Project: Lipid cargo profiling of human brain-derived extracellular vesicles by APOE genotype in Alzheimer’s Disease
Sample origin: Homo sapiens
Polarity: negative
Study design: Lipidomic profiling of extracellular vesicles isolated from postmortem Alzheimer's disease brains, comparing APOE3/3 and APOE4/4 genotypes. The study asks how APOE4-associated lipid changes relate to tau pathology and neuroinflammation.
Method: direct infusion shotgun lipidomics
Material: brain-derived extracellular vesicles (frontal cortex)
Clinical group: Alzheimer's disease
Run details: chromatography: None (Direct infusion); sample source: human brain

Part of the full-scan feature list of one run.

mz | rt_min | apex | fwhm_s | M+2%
601.954 | 3.26 | 3.5e4 | 3 | -
773.555 | 3.26 | 2.8e4 | 5 | -
658.240 | 3.30 | 8.9e4 | 4 | -
759.943 | 3.30 | 8.7e4 | 13 | -
840.534 | 3.30 | 8.5e4 | 5 | -
680.513 | 3.30 | 8.4e4 | 5 | -
968.947 | 3.30 | 8.2e4 | 6 | -
880.500 | 3.30 | 8.1e4 | 13 | -
748.502 | 3.30 | 8.1e4 | 5 | -
825.310 | 3.30 | 7.9e4 | 4 | -
975.925 | 3.30 | 7.8e4 | 5 | -
902.607 | 3.30 | 7.6e4 | 5 | -
942.930 | 3.30 | 7.6e4 | 9 | -
872.844 | 3.30 | 7.5e4 | 5 | -
826.562 | 3.30 | 7.5e4 | 5 | -
809.940 | 3.30 | 7.4e4 | 12 | -
818.491 | 3.30 | 7.3e4 | 7 | -
991.920 | 3.30 | 7.0e4 | 4 | -
717.943 | 3.30 | 6.9e4 | 7 | -
703.522 | 3.30 | 6.6e4 | 8 | -
772.522 | 3.30 | 6.1e4 | 6 | -
865.505 | 3.30 | 6.0e4 | 7 | -
808.529 | 3.30 | 5.9e4 | 14 | -
756.521 | 3.30 | 5.8e4 | 5 | -
776.944 | 3.30 | 5.7e4 | 15 | -
954.930 | 3.30 | 5.7e4 | 6 | -
784.513 | 3.30 | 5.6e4 | 20 | -
851.566 | 3.30 | 5.5e4 | 8 | -
949.532 | 3.30 | 5.1e4 | 6 | -
875.615 | 3.30 | 4.9e4 | 9 | -
590.953 | 3.30 | 4.7e4 | 19 | -
589.499 | 3.30 | 4.4e4 | 4 | -
850.650 | 3.30 | 3.9e4 | 6 | -
930.637 | 3.30 | 3.8e4 | 4 | -
777.566 | 3.31 | 8.5e4 | 5 | -
743.545 | 3.31 | 8.0e4 | 5 | -
763.555 | 3.31 | 7.8e4 | 7 | -
669.299 | 3.31 | 7.8e4 | 7 | -
714.303 | 3.31 | 7.6e4 | 13 | -
601.325 | 3.31 | 7.6e4 | 5 | -
754.578 | 3.31 | 6.4e4 | 5 | -
863.641 | 3.31 | 6.0e4 | 5 | -
593.452 | 3.31 | 5.7e4 | 29 | -
904.952 | 3.31 | 5.1e4 | 7 | -
667.946 | 3.31 | 5.1e4 | 7 | -
914.586 | 3.31 | 4.9e4 | 7 | -
762.509 | 3.31 | 4.8e4 | 15 | -
814.599 | 3.31 | 4.6e4 | 12 | -
821.633 | 3.31 | 4.3e4 | 8 | -
875.680 | 3.31 | 4.1e4 | 20 | -
680.577 | 3.31 | 7.9e4 | 7 | -
934.669 | 3.31 | 7.6e4 | 6 | -
808.514 | 3.31 | 7.1e4 | 5 | -
808.933 | 3.31 | 7.0e4 | 19 | -
626.530 | 3.31 | 6.4e4 | 15 | -
804.542 | 3.31 | 6.0e4 | 14 | -
744.521 | 3.31 | 5.6e4 | 7 | -
619.919 | 3.31 | 5.6e4 | 19 | -
711.982 | 3.31 | 5.5e4 | 22 | -
634.950 | 3.31 | 5.4e4 | 17 | -
856.537 | 3.31 | 5.3e4 | 4 | -
934.541 | 3.31 | 5.1e4 | 13 | -
783.539 | 3.31 | 5.0e4 | 5 | -
793.440 | 3.31 | 4.8e4 | 15 | -
910.941 | 3.31 | 4.4e4 | 10 | -
827.522 | 3.31 | 4.4e4 | 13 | -
694.476 | 3.31 | 4.2e4 | 6 | -
643.556 | 3.31 | 4.2e4 | 14 | -
832.517 | 3.31 | 4.2e4 | 5 | -
805.523 | 3.31 | 4.0e4 | 5 | -
559.288 | 3.31 | 3.9e4 | 10 | -
608.954 | 3.31 | 3.7e4 | 15 | -
588.495 | 3.32 | 9.1e4 | 5 | -
701.533 | 3.32 | 8.2e4 | 4 | -
674.486 | 3.32 | 7.9e4 | 5 | -
908.927 | 3.32 | 7.8e4 | 11 | -
848.656 | 3.32 | 6.9e4 | 12 | -
861.664 | 3.32 | 5.2e4 | 5 | -
743.444 | 3.32 | 5.0e4 | 6 | -
870.516 | 3.32 | 4.9e4 | 6 | -
556.306 | 3.32 | 4.4e4 | 34 | -
564.586 | 3.32 | 4.1e4 | 12 | -
581.296 | 3.32 | 4.0e4 | 6 | -
793.560 | 3.32 | 3.1e4 | 5 | -
858.930 | 3.33 | 8.0e4 | 7 | -
630.497 | 3.33 | 7.8e4 | 11 | -
739.006 | 3.33 | 7.5e4 | 5 | -
940.832 | 3.33 | 6.0e4 | 7 | -
726.947 | 3.33 | 5.4e4 | 6 | -
843.437 | 3.33 | 5.4e4 | 8 | -
819.538 | 3.33 | 5.3e4 | 6 | -
778.541 | 3.33 | 4.4e4 | 10 | -
988.847 | 3.33 | 4.4e4 | 19 | -
710.448 | 3.33 | 3.9e4 | 6 | -
804.957 | 3.33 | 3.7e4 | 7 | -
776.439 | 3.41 | 7.9e4 | 5 | -
849.664 | 3.41 | 7.6e4 | 10 | -
728.014 | 3.41 | 7.5e4 | 4 | -
641.352 | 3.41 | 6.9e4 | 4 | -
917.543 | 3.41 | 6.6e4 | 4 | -
